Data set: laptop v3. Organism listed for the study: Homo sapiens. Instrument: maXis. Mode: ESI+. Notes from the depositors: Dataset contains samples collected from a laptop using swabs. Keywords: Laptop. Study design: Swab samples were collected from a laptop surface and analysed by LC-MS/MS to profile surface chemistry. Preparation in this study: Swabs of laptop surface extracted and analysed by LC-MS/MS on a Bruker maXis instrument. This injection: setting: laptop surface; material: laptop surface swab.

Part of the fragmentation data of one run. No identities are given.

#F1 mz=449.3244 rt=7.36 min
449.325, int 100.0 / 410.372, int 3.7 / 225.161, int 3.7 / 95.085, int 3.5 / 261.146, int 3.5 / 381.309, int 3.5 / 324.125, int 3.2 / 347.219, int 3.2 / 119.087, int 3.1 / 432.317, int 3.1

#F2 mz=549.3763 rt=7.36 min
549.376, int 100.0 / 547.368, int 18.8 / 211.091, int 10.2 / 339.286, int 8.0 / 267.122, int 7.2 / 547.231, int 7.1 / 255.299, int 6.8 / 489.338, int 6.0 / 276.123, int 5.7 / 289.170, int 5.0

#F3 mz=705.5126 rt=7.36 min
705.513, int 100.0 / 703.473, int 3.7 / 703.414, int 2.2 / 267.119, int 1.6 / 571.430, int 1.2 / 307.156, int 1.2 / 313.267, int 1.2 / 405.240, int 1.1 / 563.392, int 1.1 / 505.346, int 1.1

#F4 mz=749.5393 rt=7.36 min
749.537, int 100.0 / 747.524, int 12.8 / 747.478, int 9.9 / 351.217, int 8.7 / 108.054, int 7.3 / 323.177, int 7.1 / 745.485, int 7.1 / 388.227, int 6.9 / 687.484, int 6.6 / 318.213, int 6.3

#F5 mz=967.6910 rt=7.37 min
967.693, int 100.0 / 964.615, int 4.1 / 495.366, int 3.9 / 449.331, int 2.8 / 963.691, int 2.8 / 287.000, int 2.7 / 965.617, int 2.3 / 181.077, int 2.2 / 108.091, int 2.1 / 181.125, int 2.1

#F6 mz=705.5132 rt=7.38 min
705.510, int 100.0 / 703.458, int 4.3 / 349.172, int 2.5 / 637.410, int 2.1 / 213.110, int 2.0 / 532.379, int 2.0 / 461.314, int 2.0 / 373.247, int 1.9 / 681.979, int 1.9 / 309.212, int 1.8

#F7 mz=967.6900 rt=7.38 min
967.690, int 100.0 / 451.322, int 2.5 / 455.342, int 2.5 / 449.320, int 2.4 / 450.319, int 2.1 / 137.132, int 1.8 / 187.148, int 1.7 / 413.326, int 1.7 / 145.106, int 1.7 / 965.564, int 1.6

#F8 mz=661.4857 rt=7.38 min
661.487, int 100.0 / 659.445, int 4.1 / 419.238, int 1.5 / 333.168, int 1.4 / 182.780, int 1.2 / 355.827, int 1.2 / 457.270, int 1.2 / 277.165, int 1.2 / 305.750, int 1.0 / 536.857, int 1.0

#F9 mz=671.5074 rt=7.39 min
671.508, int 100.0 / 401.229, int 25.9 / 171.112, int 22.7 / 669.463, int 20.6 / 668.462, int 19.3 / 419.235, int 17.4 / 669.431, int 16.6 / 54.953, int 15.8 / 667.446, int 15.3 / 185.123, int 14.8

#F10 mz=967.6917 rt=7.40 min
967.692, int 100.0 / 193.121, int 2.8 / 965.645, int 2.7 / 964.605, int 2.6 / 521.371, int 2.4 / 449.320, int 2.3 / 298.193, int 2.3 / 455.361, int 2.2 / 226.954, int 2.1 / 679.491, int 2.0

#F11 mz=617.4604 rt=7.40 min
617.461, int 100.0 / 317.172, int 5.2 / 615.427, int 3.8 / 223.145, int 1.5 / 319.179, int 1.4 / 279.156, int 1.4 / 596.370, int 1.4 / 224.111, int 1.4 / 608.851, int 1.3 / 597.691, int 1.3

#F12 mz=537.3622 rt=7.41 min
535.366, int 100.0 / 327.284, int 59.3 / 178.897, int 46.6 / 253.108, int 43.2 / 395.251, int 42.4 / 97.032, int 41.5 / 207.099, int 39.8 / 105.045, int 39.0 / 423.220, int 39.0 / 151.122, int 38.1

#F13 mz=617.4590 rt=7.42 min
617.458, int 100.0 / 317.170, int 6.2 / 318.170, int 2.5 / 615.428, int 2.0 / 427.353, int 1.6 / 320.206, int 1.5 / 353.321, int 1.2 / 303.320, int 1.2 / 223.077, int 1.2 / 181.098, int 1.2

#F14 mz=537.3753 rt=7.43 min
537.378, int 100.0 / 145.103, int 16.9 / 535.378, int 15.9 / 534.394, int 11.7 / 313.274, int 10.8 / 400.300, int 10.1 / 250.143, int 9.7 / 168.200, int 9.6 / 239.125, int 9.6 / 151.082, int 9.4

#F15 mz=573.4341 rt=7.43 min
573.434, int 100.0 / 571.382, int 3.4 / 275.159, int 2.3 / 559.349, int 1.9 / 153.096, int 1.9 / 293.044, int 1.8 / 157.100, int 1.7 / 525.218, int 1.7 / 121.100, int 1.6 / 120.919, int 1.6

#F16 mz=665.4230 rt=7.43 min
663.456, int 100.0 / 662.479, int 73.6 / 409.186, int 40.1 / 661.479, int 39.3 / 373.243, int 32.9 / 197.082, int 28.5 / 478.311, int 28.5 / 505.354, int 23.5 / 131.081, int 22.0 / 568.353, int 22.0

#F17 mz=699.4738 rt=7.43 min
699.476, int 100.0 / 697.469, int 21.5 / 401.223, int 14.0 / 696.473, int 8.8 / 403.246, int 5.8 / 402.237, int 5.6 / 402.275, int 5.1 / 252.151, int 4.8 / 697.643, int 4.4 / 355.901, int 4.3

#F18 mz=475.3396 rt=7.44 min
475.339, int 100.0 / 223.124, int 24.1 / 396.371, int 14.1 / 251.041, int 13.8 / 269.058, int 13.8 / 414.397, int 13.5 / 247.127, int 12.5 / 173.130, int 12.2 / 249.194, int 11.9 / 417.366, int 11.9

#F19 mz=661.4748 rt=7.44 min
661.472, int 100.0 / 659.456, int 33.5 / 333.167, int 17.5 / 409.224, int 15.6 / 373.258, int 14.2 / 487.338, int 13.6 / 658.429, int 13.4 / 477.368, int 12.8 / 477.310, int 12.4 / 109.108, int 11.8

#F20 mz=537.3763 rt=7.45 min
537.377, int 100.0 / 535.362, int 25.0 / 211.098, int 21.6 / 533.783, int 10.9 / 297.102, int 9.6 / 219.085, int 9.2 / 220.016, int 9.1 / 468.370, int 8.9 / 534.404, int 8.9 / 167.088, int 8.7

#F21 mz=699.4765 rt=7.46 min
699.475, int 100.0 / 697.466, int 16.5 / 401.232, int 7.3 / 445.238, int 5.5 / 317.206, int 4.4 / 696.497, int 4.1 / 117.105, int 4.1 / 696.473, int 4.0 / 227.125, int 3.9 / 513.363, int 3.9

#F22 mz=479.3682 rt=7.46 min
223.129, int 100.0 / 477.349, int 19.8 / 224.132, int 16.4 / 107.054, int 15.9 / 185.134, int 12.2 / 329.246, int 12.0 / 449.290, int 12.0 / 224.162, int 11.7 / 88.083, int 11.2 / 272.139, int 11.2

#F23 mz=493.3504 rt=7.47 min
453.336, int 100.0 / 493.346, int 76.8 / 491.338, int 25.7 / 181.085, int 21.6 / 454.336, int 18.1 / 165.130, int 15.9 / 143.113, int 15.7 / 313.274, int 15.4 / 189.171, int 13.8 / 381.331, int 13.5

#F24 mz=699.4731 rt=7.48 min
699.476, int 100.0 / 401.229, int 17.9 / 697.464, int 10.8 / 697.956, int 6.1 / 226.950, int 6.0 / 229.143, int 5.5 / 319.226, int 5.2 / 683.484, int 5.1 / 403.228, int 4.8 / 267.161, int 4.7

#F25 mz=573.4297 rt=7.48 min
573.432, int 100.0 / 571.387, int 33.1 / 553.341, int 21.9 / 493.345, int 15.7 / 453.359, int 14.2 / 505.350, int 13.4 / 365.296, int 13.0 / 365.133, int 12.7 / 253.137, int 12.3 / 142.934, int 12.1

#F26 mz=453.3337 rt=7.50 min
453.331, int 100.0 / 122.111, int 7.0 / 159.117, int 6.7 / 133.103, int 6.6 / 213.163, int 6.6 / 227.191, int 6.6 / 119.078, int 6.5 / 211.147, int 6.3 / 385.251, int 6.1 / 402.287, int 6.1

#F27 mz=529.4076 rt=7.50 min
529.403, int 100.0 / 132.096, int 5.9 / 233.124, int 5.5 / 486.351, int 5.5 / 511.339, int 5.4 / 121.100, int 5.1 / 449.337, int 5.0 / 245.075, int 4.7 / 313.059, int 4.7 / 485.361, int 4.7

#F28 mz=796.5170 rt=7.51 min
796.511, int 100.0 / 793.514, int 18.4 / 794.549, int 16.9 / 793.434, int 12.3 / 793.572, int 9.4 / 503.331, int 9.1 / 307.103, int 6.9 / 537.377, int 6.7 / 340.218, int 6.6 / 99.044, int 6.5

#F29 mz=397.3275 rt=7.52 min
397.329, int 100.0 / 153.017, int 6.1 / 184.997, int 5.9 / 177.173, int 5.6 / 339.269, int 5.6 / 197.137, int 5.3 / 311.337, int 5.1 / 248.768, int 5.0 / 327.225, int 5.0 / 271.808, int 4.9

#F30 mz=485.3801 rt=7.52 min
485.378, int 100.0 / 209.118, int 15.0 / 483.323, int 14.3 / 228.007, int 11.2 / 234.118, int 11.2 / 331.183, int 10.4 / 95.094, int 9.3 / 129.051, int 9.1 / 91.062, int 9.0 / 101.061, int 8.8

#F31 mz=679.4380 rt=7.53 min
679.439, int 100.0 / 677.438, int 16.3 / 423.196, int 15.4 / 492.330, int 11.8 / 677.484, int 11.3 / 211.093, int 9.5 / 491.342, int 7.9 / 505.351, int 6.9 / 125.098, int 5.8 / 197.075, int 5.6

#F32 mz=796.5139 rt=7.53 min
796.519, int 100.0 / 794.434, int 70.8 / 794.514, int 46.5 / 793.442, int 37.8 / 793.513, int 32.3 / 752.480, int 24.3 / 794.474, int 22.8 / 397.328, int 22.2 / 506.348, int 19.4 / 752.955, int 18.2

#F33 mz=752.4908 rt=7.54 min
752.491, int 100.0 / 749.404, int 19.3 / 749.486, int 10.9 / 750.411, int 9.7 / 750.483, int 7.3 / 226.948, int 4.9 / 421.336, int 3.7 / 506.616, int 3.5 / 618.451, int 3.4 / 203.821, int 3.3

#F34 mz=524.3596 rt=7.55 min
524.361, int 100.0 / 521.390, int 3.5 / 522.319, int 2.3 / 522.379, int 1.7 / 484.346, int 1.6 / 166.108, int 1.2 / 230.165, int 1.0 / 60.964, int 1.0 / 145.100, int 1.0 / 165.102, int 1.0

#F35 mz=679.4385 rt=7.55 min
679.441, int 100.0 / 677.455, int 27.7 / 676.437, int 22.2 / 401.230, int 17.3 / 337.228, int 15.4 / 365.141, int 14.0 / 59.062, int 13.7 / 636.391, int 13.1 / 159.080, int 12.9 / 211.096, int 12.9

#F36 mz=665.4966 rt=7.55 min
665.490, int 100.0 / 663.456, int 23.9 / 353.226, int 23.0 / 409.258, int 15.7 / 662.349, int 12.8 / 542.392, int 10.2 / 662.439, int 10.0 / 410.259, int 8.7 / 199.145, int 8.0 / 267.122, int 7.7

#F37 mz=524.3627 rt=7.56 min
524.362, int 100.0 / 522.380, int 1.8 / 521.385, int 1.7 / 483.344, int 1.7 / 484.358, int 1.1 / 485.382, int 1.1 / 167.108, int 1.1 / 142.947, int 1.1 / 522.613, int 1.1 / 514.524, int 1.0

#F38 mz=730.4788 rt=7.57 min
730.479, int 100.0 / 728.493, int 11.5 / 665.491, int 6.6 / 727.494, int 5.5 / 431.266, int 5.2 / 505.352, int 3.5 / 365.131, int 3.3 / 727.442, int 3.1 / 659.456, int 2.8 / 666.514, int 2.7

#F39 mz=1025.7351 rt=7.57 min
1025.732, int 100.0 / 561.379, int 5.4 / 505.353, int 3.3 / 657.495, int 2.2 / 449.332, int 1.8 / 562.369, int 1.6 / 305.121, int 1.5 / 786.037, int 1.5 / 990.591, int 1.5 / 333.170, int 1.5

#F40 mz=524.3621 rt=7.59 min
524.362, int 100.0 / 522.400, int 2.1 / 521.388, int 1.7 / 485.363, int 1.5 / 227.125, int 1.1 / 142.940, int 1.1 / 521.348, int 1.1 / 225.144, int 1.0 / 517.446, int 0.9 / 283.156, int 0.8

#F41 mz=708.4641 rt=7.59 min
708.464, int 100.0 / 706.471, int 6.3 / 705.381, int 5.5 / 705.499, int 5.1 / 705.458, int 5.0 / 706.381, int 4.3 / 365.141, int 3.3 / 705.574, int 2.2 / 637.460, int 1.9 / 704.501, int 1.8

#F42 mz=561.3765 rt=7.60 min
561.376, int 100.0 / 249.113, int 38.7 / 559.375, int 29.1 / 559.407, int 25.1 / 524.349, int 22.7 / 305.128, int 20.2 / 307.154, int 19.2 / 250.114, int 19.0 / 559.342, int 18.5 / 307.179, int 18.2

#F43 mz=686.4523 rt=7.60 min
686.453, int 100.0 / 683.476, int 3.1 / 684.469, int 2.3 / 683.994, int 2.1 / 209.159, int 1.6 / 385.237, int 1.6 / 684.502, int 1.6 / 503.326, int 1.4 / 496.370, int 1.4 / 684.739, int 1.3

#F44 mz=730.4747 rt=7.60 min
730.470, int 100.0 / 728.495, int 92.7 / 727.470, int 18.2 / 665.507, int 15.3 / 727.527, int 12.5 / 387.247, int 12.2 / 184.075, int 11.3 / 346.168, int 9.8 / 453.245, int 9.6 / 521.371, int 8.6

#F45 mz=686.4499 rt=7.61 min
686.449, int 100.0 / 684.461, int 2.6 / 435.197, int 2.2 / 387.220, int 1.7 / 683.495, int 1.6 / 683.403, int 1.5 / 361.227, int 1.5 / 505.344, int 1.4 / 427.365, int 1.4 / 317.169, int 1.4

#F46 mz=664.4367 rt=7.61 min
664.438, int 100.0 / 661.462, int 7.1 / 662.464, int 5.8 / 409.248, int 3.9 / 211.092, int 2.9 / 353.228, int 2.8 / 407.204, int 2.6 / 387.250, int 2.3 / 410.261, int 2.3 / 413.197, int 2.3

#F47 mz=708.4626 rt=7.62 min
708.462, int 100.0 / 705.469, int 25.9 / 365.132, int 22.7 / 706.487, int 15.6 / 366.138, int 8.7 / 704.497, int 6.5 / 307.150, int 6.4 / 704.452, int 5.7 / 706.379, int 5.7 / 621.391, int 5.4

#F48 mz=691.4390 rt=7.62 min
691.445, int 100.0 / 689.467, int 58.3 / 505.347, int 43.0 / 435.199, int 35.0 / 687.944, int 29.6 / 688.456, int 27.8 / 209.080, int 27.3 / 503.328, int 24.9 / 437.232, int 17.7 / 506.352, int 17.5

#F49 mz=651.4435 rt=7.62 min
651.444, int 100.0 / 649.427, int 59.2 / 585.418, int 52.1 / 587.407, int 33.2 / 648.449, int 29.4 / 549.382, int 28.3 / 337.157, int 24.9 / 338.120, int 23.8 / 131.093, int 22.3 / 115.057, int 21.9

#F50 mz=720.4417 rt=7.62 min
686.450, int 100.0 / 686.950, int 66.7 / 687.455, int 30.6 / 717.478, int 29.0 / 717.568, int 22.2 / 718.499, int 16.9 / 585.424, int 15.7 / 311.145, int 12.7 / 365.140, int 10.4 / 267.115, int 9.8

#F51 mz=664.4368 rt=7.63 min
664.437, int 100.0 / 661.467, int 2.5 / 662.459, int 2.3 / 371.233, int 1.2 / 549.365, int 0.9 / 662.597, int 0.9 / 175.146, int 0.8 / 336.192, int 0.8 / 365.136, int 0.8 / 553.009, int 0.8

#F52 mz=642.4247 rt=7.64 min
642.423, int 100.0 / 317.169, int 7.9 / 639.406, int 2.7 / 584.391, int 2.5 / 625.386, int 2.0 / 639.462, int 2.0 / 640.438, int 2.0 / 233.158, int 1.8 / 320.185, int 1.7 / 261.101, int 1.7

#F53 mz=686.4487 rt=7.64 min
686.448, int 100.0 / 684.459, int 8.9 / 433.223, int 8.4 / 683.440, int 6.9 / 683.480, int 6.9 / 171.097, int 5.7 / 448.207, int 5.5 / 235.121, int 5.3 / 642.419, int 4.9 / 243.117, int 4.6

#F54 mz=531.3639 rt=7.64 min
531.364, int 100.0 / 529.406, int 18.0 / 273.128, int 8.6 / 301.208, int 7.5 / 529.455, int 7.4 / 491.376, int 7.3 / 184.091, int 6.9 / 219.106, int 6.9 / 472.217, int 6.9 / 473.328, int 6.5

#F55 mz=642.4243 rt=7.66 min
642.423, int 100.0 / 317.172, int 4.8 / 639.460, int 2.0 / 639.425, int 1.5 / 640.468, int 1.3 / 256.129, int 1.0 / 528.327, int 0.9 / 315.156, int 0.9 / 640.714, int 0.8 / 313.267, int 0.8

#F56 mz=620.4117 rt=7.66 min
620.413, int 100.0 / 617.434, int 4.7 / 618.427, int 3.7 / 618.527, int 2.2 / 337.195, int 1.8 / 457.283, int 1.7 / 179.139, int 1.6 / 161.095, int 1.6 / 508.370, int 1.6 / 285.120, int 1.5

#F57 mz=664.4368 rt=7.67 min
664.437, int 100.0 / 661.463, int 21.4 / 662.449, int 15.3 / 211.093, int 13.5 / 533.367, int 5.2 / 309.173, int 5.1 / 617.442, int 5.0 / 349.196, int 4.9 / 209.083, int 4.8 / 212.098, int 4.8

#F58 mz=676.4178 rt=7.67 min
642.424, int 100.0 / 642.926, int 57.9 / 673.466, int 41.6 / 643.419, int 26.3 / 643.932, int 17.0 / 674.500, int 15.1 / 617.408, int 12.2 / 674.454, int 11.6 / 418.230, int 8.9 / 333.171, int 8.6

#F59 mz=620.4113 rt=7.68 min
620.412, int 100.0 / 617.430, int 4.7 / 618.442, int 2.8 / 618.430, int 1.7 / 449.314, int 1.1 / 551.404, int 0.9 / 549.374, int 0.8 / 361.201, int 0.8 / 362.197, int 0.8 / 265.146, int 0.7

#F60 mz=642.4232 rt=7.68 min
642.422, int 100.0 / 317.171, int 17.3 / 639.446, int 9.6 / 318.176, int 6.2 / 640.438, int 5.2 / 532.281, int 4.9 / 598.395, int 4.7 / 349.281, int 4.4 / 584.394, int 3.8 / 278.140, int 3.8

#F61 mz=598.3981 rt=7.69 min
598.400, int 100.0 / 596.427, int 1.8 / 595.397, int 1.7 / 301.184, int 1.6 / 409.342, int 1.6 / 596.489, int 1.3 / 303.237, int 1.2 / 109.104, int 1.2 / 455.390, int 1.2 / 155.097, int 1.1

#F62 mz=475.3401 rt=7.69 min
219.099, int 100.0 / 475.338, int 100.0 / 365.194, int 72.8 / 253.066, int 40.1 / 473.341, int 37.5 / 153.056, int 30.9 / 366.188, int 25.0 / 217.086, int 24.6 / 56.052, int 20.6 / 119.093, int 20.6

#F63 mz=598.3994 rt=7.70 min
598.399, int 100.0 / 275.164, int 0.9 / 595.411, int 0.9 / 533.385, int 0.9 / 135.082, int 0.8 / 596.431, int 0.6

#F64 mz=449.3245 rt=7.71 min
449.327, int 100.0 / 447.326, int 62.7 / 447.221, int 14.4 / 447.395, int 13.2 / 80.097, int 11.8 / 130.977, int 10.4 / 359.248, int 9.9 / 321.749, int 9.7 / 208.030, int 9.4 / 365.239, int 9.2

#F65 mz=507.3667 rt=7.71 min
507.366, int 100.0 / 505.349, int 19.0 / 313.276, int 13.7 / 104.996, int 10.9 / 153.093, int 10.9 / 267.154, int 9.2 / 180.077, int 9.0 / 122.056, int 8.6 / 257.244, int 8.6 / 119.089, int 8.3

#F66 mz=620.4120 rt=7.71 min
620.410, int 100.0 / 617.448, int 22.1 / 618.443, int 15.1 / 549.377, int 6.1 / 554.357, int 6.0 / 239.178, int 4.8 / 361.191, int 4.7 / 606.440, int 4.7 / 605.429, int 3.9 / 528.971, int 3.8

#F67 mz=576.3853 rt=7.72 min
576.386, int 100.0 / 507.370, int 3.1 / 573.371, int 2.7 / 573.418, int 2.3 / 574.381, int 2.0 / 317.176, int 1.8 / 233.074, int 1.7 / 321.162, int 1.5 / 508.363, int 1.5 / 365.300, int 0.9

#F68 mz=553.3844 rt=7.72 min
553.383, int 100.0 / 551.392, int 67.2 / 211.094, int 3.6 / 267.123, int 3.6 / 550.380, int 3.0 / 341.304, int 2.2 / 245.130, int 1.6 / 363.296, int 1.4 / 364.282, int 1.4

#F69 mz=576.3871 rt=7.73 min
576.387, int 100.0 / 573.379, int 4.0 / 574.414, int 2.7 / 574.378, int 2.2 / 319.151, int 1.2 / 233.077, int 1.1 / 321.171, int 1.1 / 318.182, int 1.1 / 307.114, int 0.8 / 249.114, int 0.8

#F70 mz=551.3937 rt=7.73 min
551.393, int 100.0 / 549.375, int 22.4 / 211.092, int 11.0 / 127.038, int 4.2 / 341.306, int 3.7 / 487.405, int 3.6 / 507.033, int 3.5 / 102.924, int 3.4 / 250.245, int 3.4 / 320.225, int 3.4

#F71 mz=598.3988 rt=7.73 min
598.401, int 100.0 / 533.366, int 3.6 / 299.152, int 2.9 / 595.400, int 2.4 / 534.400, int 2.2 / 596.407, int 2.0 / 144.078, int 2.0 / 383.334, int 2.0 / 261.139, int 1.8 / 275.156, int 1.8

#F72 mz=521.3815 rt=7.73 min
521.383, int 100.0 / 519.373, int 25.9 / 335.264, int 7.4 / 265.135, int 6.2 / 314.303, int 5.4 / 504.047, int 5.0 / 405.197, int 4.9 / 175.963, int 4.7 / 212.778, int 4.7 / 271.249, int 4.7

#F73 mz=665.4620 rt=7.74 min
665.462, int 100.0 / 663.469, int 35.4 / 211.097, int 17.4 / 409.221, int 16.5 / 662.459, int 13.8 / 455.383, int 13.4 / 351.222, int 12.4 / 505.349, int 11.3 / 477.354, int 11.0 / 456.381, int 10.0

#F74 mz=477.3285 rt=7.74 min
153.054, int 100.0 / 475.338, int 91.0 / 365.191, int 62.1 / 305.181, int 61.4 / 417.297, int 57.9 / 366.193, int 51.7 / 253.070, int 45.5 / 125.060, int 44.1 / 135.045, int 40.7 / 105.072, int 35.8

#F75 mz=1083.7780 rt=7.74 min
1083.777, int 100.0 / 552.399, int 4.9 / 551.390, int 3.9 / 1081.701, int 2.9 / 553.396, int 2.9 / 655.432, int 2.9 / 441.311, int 2.7 / 577.404, int 2.7 / 633.431, int 2.6 / 629.421, int 2.5

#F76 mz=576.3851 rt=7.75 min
576.385, int 100.0 / 574.391, int 5.3 / 317.171, int 4.2 / 233.072, int 3.9 / 573.386, int 3.8 / 291.164, int 2.6 / 337.112, int 2.5 / 211.093, int 2.5 / 235.120, int 2.4 / 263.138, int 2.1

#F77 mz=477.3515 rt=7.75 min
477.353, int 100.0 / 153.055, int 40.0 / 417.303, int 23.2 / 171.067, int 16.9 / 365.200, int 16.9 / 333.986, int 15.4 / 475.347, int 13.9 / 363.129, int 13.1 / 390.334, int 12.6 / 448.225, int 12.6

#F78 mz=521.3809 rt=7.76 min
521.378, int 100.0 / 519.361, int 55.8 / 209.118, int 37.1 / 265.140, int 19.3 / 451.326, int 16.5 / 151.112, int 14.9 / 266.138, int 13.8 / 335.179, int 13.6 / 360.342, int 12.5 / 233.070, int 12.1

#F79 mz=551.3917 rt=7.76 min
551.392, int 100.0 / 549.375, int 30.6 / 197.119, int 24.6 / 171.065, int 20.6 / 511.065, int 19.9 / 298.354, int 18.3 / 329.199, int 18.3 / 372.245, int 17.9 / 400.746, int 16.9 / 447.459, int 16.9

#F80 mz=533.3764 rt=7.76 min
531.377, int 100.0 / 251.122, int 50.3 / 277.143, int 49.6 / 275.130, int 43.8 / 225.086, int 40.9 / 261.098, int 40.9 / 119.998, int 40.1 / 203.038, int 40.1 / 335.292, int 39.4 / 510.355, int 38.7

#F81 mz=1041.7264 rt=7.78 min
1041.726, int 100.0 / 226.953, int 7.7 / 566.889, int 5.7 / 333.171, int 4.6 / 719.493, int 3.7 / 430.911, int 3.6 / 1039.660, int 3.4 / 704.426, int 3.4 / 302.220, int 3.2 / 509.349, int 3.2

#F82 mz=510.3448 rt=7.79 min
510.346, int 100.0 / 508.403, int 3.3 / 508.361, int 2.6 / 507.363, int 2.3 / 507.406, int 1.8 / 444.343, int 1.3 / 254.134, int 1.2 / 467.343, int 1.1 / 461.566, int 1.1 / 134.110, int 1.0

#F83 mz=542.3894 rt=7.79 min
510.343, int 100.0 / 510.845, int 31.2 / 540.848, int 29.7 / 209.124, int 21.4 / 317.173, int 21.0 / 540.336, int 17.3 / 511.350, int 16.5 / 371.244, int 14.9 / 291.192, int 14.1 / 485.362, int 13.6

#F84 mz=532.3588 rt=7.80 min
532.359, int 100.0 / 465.370, int 3.7 / 277.138, int 3.5 / 249.105, int 2.8 / 495.322, int 2.6 / 489.337, int 2.4 / 305.173, int 2.2 / 443.062, int 2.1 / 504.349, int 2.1 / 447.381, int 2.0

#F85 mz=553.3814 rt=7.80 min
553.383, int 100.0 / 551.389, int 2.9 / 489.356, int 2.5 / 550.402, int 2.0 / 550.615, int 1.7 / 551.437, int 1.2 / 551.469, int 1.2 / 546.343, int 1.1 / 357.126, int 0.9 / 510.360, int 0.8

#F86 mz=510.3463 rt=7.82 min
510.346, int 100.0 / 467.351, int 12.7 / 468.349, int 6.2 / 507.368, int 4.3 / 413.269, int 3.2 / 105.067, int 2.7 / 375.059, int 2.4 / 446.109, int 2.3 / 508.330, int 2.2 / 493.115, int 2.0

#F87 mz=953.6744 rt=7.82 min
953.673, int 100.0 / 233.115, int 21.7 / 489.352, int 20.5 / 490.360, int 9.0 / 234.119, int 3.7 / 477.357, int 2.8 / 491.362, int 2.7 / 327.193, int 2.5 / 950.626, int 2.4 / 503.340, int 2.2

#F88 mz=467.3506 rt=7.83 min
467.345, int 100.0 / 129.982, int 12.9 / 299.010, int 12.9 / 424.321, int 12.9 / 403.277, int 12.1 / 179.139, int 11.3 / 207.872, int 11.3 / 233.076, int 11.3 / 465.294, int 10.6 / 105.070, int 10.3

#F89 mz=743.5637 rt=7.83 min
743.565, int 100.0 / 417.218, int 21.5 / 401.228, int 11.6 / 318.156, int 11.0 / 741.482, int 9.6 / 625.466, int 9.0 / 684.436, int 8.9 / 487.294, int 8.6 / 741.539, int 8.6 / 349.237, int 7.9

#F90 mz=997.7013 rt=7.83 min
997.703, int 100.0 / 489.352, int 32.1 / 533.378, int 32.1 / 550.380, int 18.1 / 226.954, int 17.7 / 527.368, int 14.5 / 529.364, int 14.3 / 529.399, int 13.5 / 419.261, int 13.1 / 534.368, int 13.1

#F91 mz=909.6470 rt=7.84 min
909.647, int 100.0 / 905.599, int 2.0 / 907.619, int 1.8 / 226.951, int 1.8 / 907.683, int 1.7 / 489.342, int 1.6 / 129.989, int 1.6 / 615.363, int 1.5 / 609.371, int 1.4 / 587.349, int 1.3

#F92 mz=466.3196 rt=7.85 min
466.318, int 100.0 / 177.133, int 6.4 / 213.151, int 5.2 / 401.264, int 4.6 / 196.139, int 4.1 / 332.842, int 3.9 / 189.075, int 3.8 / 93.079, int 3.7 / 399.322, int 3.6 / 151.109, int 3.3

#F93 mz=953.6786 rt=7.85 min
953.672, int 100.0 / 233.114, int 64.8 / 489.350, int 35.9 / 491.372, int 29.2 / 477.355, int 16.2 / 492.368, int 14.3 / 490.355, int 11.5 / 950.632, int 10.7 / 234.116, int 8.8 / 231.107, int 8.7

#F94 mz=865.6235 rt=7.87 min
865.624, int 100.0 / 863.587, int 3.5 / 861.555, int 2.0 / 373.156, int 1.9 / 804.539, int 1.6 / 862.617, int 1.6 / 449.367, int 1.5 / 485.336, int 1.3 / 476.922, int 1.3 / 226.939, int 1.3

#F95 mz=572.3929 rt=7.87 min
572.398, int 100.0 / 317.177, int 47.1 / 202.123, int 45.7 / 288.119, int 40.4 / 248.129, int 34.9 / 512.363, int 32.1 / 513.372, int 24.3 / 249.112, int 24.0 / 400.250, int 23.6 / 460.271, int 23.3

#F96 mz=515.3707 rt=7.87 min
233.116, int 100.0 / 515.370, int 39.5 / 261.146, int 32.2 / 513.421, int 20.8 / 234.116, int 16.1 / 235.125, int 9.1 / 159.113, int 8.1 / 263.132, int 8.0 / 512.681, int 7.8 / 122.074, int 7.5

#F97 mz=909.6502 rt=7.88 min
909.648, int 100.0 / 477.354, int 7.3 / 158.966, int 7.1 / 907.613, int 6.3 / 905.635, int 6.3 / 905.683, int 6.3 / 906.603, int 6.2 / 907.564, int 5.7 / 515.292, int 5.0 / 631.398, int 4.5

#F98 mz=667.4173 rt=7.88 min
599.428, int 100.0 / 600.433, int 49.9 / 665.493, int 33.3 / 621.406, int 25.9 / 664.474, int 22.7 / 622.416, int 13.6 / 601.445, int 12.4 / 371.234, int 10.0 / 415.207, int 9.7 / 353.235, int 9.6

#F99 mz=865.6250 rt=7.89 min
865.625, int 100.0 / 863.592, int 4.2 / 97.099, int 3.0 / 821.985, int 2.6 / 862.601, int 2.6 / 585.342, int 2.3 / 861.599, int 2.3 / 77.932, int 2.2 / 477.354, int 2.1 / 228.146, int 2.1

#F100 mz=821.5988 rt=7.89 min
821.598, int 100.0 / 819.586, int 3.4 / 818.555, int 1.5 / 477.359, int 1.5 / 345.207, int 1.3 / 478.349, int 1.3 / 591.419, int 1.3 / 259.171, int 1.2 / 619.442, int 1.2 / 277.137, int 1.2

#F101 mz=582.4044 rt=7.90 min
582.406, int 100.0 / 580.418, int 4.6 / 579.423, int 4.0 / 515.368, int 3.4 / 233.114, int 2.5 / 267.151, int 2.3 / 107.087, int 2.2 / 545.351, int 2.1 / 330.248, int 2.1 / 524.159, int 2.0

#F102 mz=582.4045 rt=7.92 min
582.403, int 100.0 / 517.390, int 2.5 / 580.414, int 1.8 / 579.412, int 1.2 / 233.114, int 1.1 / 515.369, int 1.0 / 579.861, int 1.0 / 456.153, int 0.8 / 226.953, int 0.8 / 518.392, int 0.8

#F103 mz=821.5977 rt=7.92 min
821.591, int 100.0 / 819.565, int 5.3 / 818.562, int 3.7 / 265.969, int 3.4 / 365.133, int 3.3 / 479.374, int 3.2 / 261.142, int 3.1 / 817.568, int 3.0 / 533.352, int 2.8 / 235.151, int 2.5

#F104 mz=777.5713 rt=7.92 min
777.570, int 100.0 / 775.542, int 5.2 / 158.967, int 1.7 / 774.523, int 1.7 / 267.164, int 1.4 / 710.531, int 1.2 / 283.153, int 1.2 / 775.709, int 1.1 / 520.301, int 1.1 / 285.241, int 1.1

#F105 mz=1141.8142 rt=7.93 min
1141.817, int 100.0 / 517.386, int 5.9 / 479.230, int 4.8 / 633.432, int 4.5 / 243.937, int 3.9 / 523.264, int 3.7 / 665.448, int 3.7 / 591.430, int 3.5 / 635.457, int 3.5 / 243.962, int 3.5

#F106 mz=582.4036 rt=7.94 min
582.404, int 100.0 / 579.421, int 1.0 / 517.392, int 0.6

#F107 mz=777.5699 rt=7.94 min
777.568, int 100.0 / 775.520, int 9.5 / 774.523, int 4.3 / 774.586, int 2.6 / 433.214, int 2.4 / 337.137, int 2.3 / 517.269, int 2.2 / 483.256, int 2.2 / 519.282, int 2.2 / 469.279, int 2.1

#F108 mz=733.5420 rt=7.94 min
733.544, int 100.0 / 731.518, int 3.4 / 403.242, int 2.7 / 599.430, int 1.8 / 520.358, int 1.7 / 184.075, int 1.7 / 226.948, int 1.5 / 283.185, int 1.5 / 730.462, int 1.4 / 717.495, int 1.4

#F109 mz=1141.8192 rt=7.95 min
1141.816, int 100.0 / 430.909, int 4.0 / 362.923, int 3.3 / 158.964, int 3.1 / 226.953, int 2.8 / 812.596, int 2.8 / 1139.836, int 2.8 / 132.996, int 2.8 / 169.037, int 2.6 / 493.278, int 2.6

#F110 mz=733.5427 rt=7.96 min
733.544, int 100.0 / 731.464, int 3.8 / 731.523, int 3.0 / 491.379, int 2.9 / 289.119, int 2.8 / 577.404, int 2.5 / 377.216, int 2.4 / 731.585, int 2.2 / 731.029, int 2.2 / 335.189, int 2.1

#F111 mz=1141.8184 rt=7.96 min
1141.823, int 100.0 / 226.951, int 4.6 / 362.922, int 3.5 / 633.442, int 3.5 / 599.175, int 2.5 / 430.925, int 2.4 / 271.107, int 2.3 / 631.413, int 2.2 / 695.520, int 2.2 / 803.527, int 2.2

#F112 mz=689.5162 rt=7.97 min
689.517, int 100.0 / 687.485, int 5.4 / 361.233, int 4.2 / 433.215, int 2.4 / 199.094, int 2.4 / 304.818, int 2.0 / 431.256, int 1.9 / 659.460, int 1.8 / 686.447, int 1.8 / 363.205, int 1.7

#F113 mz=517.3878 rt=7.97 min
261.147, int 100.0 / 517.385, int 37.9 / 262.153, int 19.3 / 235.134, int 5.2 / 515.372, int 4.6 / 261.782, int 3.5 / 263.163, int 3.0 / 119.080, int 2.9 / 265.178, int 2.9 / 247.118, int 2.8

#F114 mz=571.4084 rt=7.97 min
317.174, int 100.0 / 571.406, int 70.5 / 315.154, int 55.6 / 318.171, int 52.9 / 569.381, int 51.0 / 173.158, int 47.5 / 569.417, int 36.0 / 569.884, int 28.7 / 261.157, int 25.3 / 502.339, int 24.9

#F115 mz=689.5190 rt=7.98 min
689.519, int 100.0 / 687.456, int 4.8 / 687.497, int 4.3 / 361.237, int 3.2 / 433.222, int 2.5 / 435.273, int 2.3 / 686.454, int 2.2 / 362.228, int 2.1 / 283.096, int 2.0 / 405.225, int 2.0

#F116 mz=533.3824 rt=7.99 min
533.382, int 100.0 / 531.368, int 4.9 / 249.107, int 4.5 / 277.144, int 4.3 / 308.067, int 3.7 / 493.375, int 3.4 / 76.084, int 3.3 / 237.131, int 3.3 / 198.237, int 3.1 / 530.863, int 3.0

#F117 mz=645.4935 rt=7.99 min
645.492, int 100.0 / 643.475, int 10.5 / 347.211, int 2.9 / 363.203, int 2.4 / 391.208, int 2.1 / 317.159, int 2.1 / 391.249, int 2.1 / 387.222, int 1.9 / 403.246, int 1.9 / 603.445, int 1.9

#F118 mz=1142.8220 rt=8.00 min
1142.827, int 100.0 / 265.964, int 12.4 / 589.408, int 12.2 / 1140.832, int 11.9 / 430.897, int 10.4 / 635.444, int 10.4 / 633.447, int 10.3 / 116.064, int 10.1 / 663.476, int 10.1 / 433.787, int 9.3
